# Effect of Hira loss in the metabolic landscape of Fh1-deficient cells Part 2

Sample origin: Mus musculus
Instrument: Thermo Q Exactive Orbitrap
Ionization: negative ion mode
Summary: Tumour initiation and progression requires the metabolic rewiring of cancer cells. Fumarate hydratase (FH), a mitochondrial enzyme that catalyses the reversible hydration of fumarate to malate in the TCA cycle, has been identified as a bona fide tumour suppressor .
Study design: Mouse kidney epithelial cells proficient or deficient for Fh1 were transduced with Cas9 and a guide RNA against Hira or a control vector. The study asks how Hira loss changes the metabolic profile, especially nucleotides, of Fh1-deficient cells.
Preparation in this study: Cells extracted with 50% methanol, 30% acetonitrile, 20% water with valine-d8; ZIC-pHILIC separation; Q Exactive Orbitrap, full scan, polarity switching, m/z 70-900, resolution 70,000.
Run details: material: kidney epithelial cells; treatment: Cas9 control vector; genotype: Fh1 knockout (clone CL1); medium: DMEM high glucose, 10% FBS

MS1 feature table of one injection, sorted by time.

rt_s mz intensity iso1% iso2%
1462 112.052 3.7e5 - -
1468 118.051 2.3e5 - -
1471 85.030 4.9e5 - -
1471 100.986 3.8e5 - -
1475 103.999 2.9e5 - -
1476 138.020 8.0e5 - -
1476 73.030 6.0e5 - -
1477 89.025 5.8e5 - -
1481 118.051 2.0e5 - -
1482 103.999 2.8e5 - -
1484 115.040 3.6e5 - -
1487 73.030 6.1e5 - -
1487 84.009 4.9e5 - -
1489 106.041 1.3e5 - -
1495 102.064 4.6e5 - -
1496 85.030 5.0e5 - -
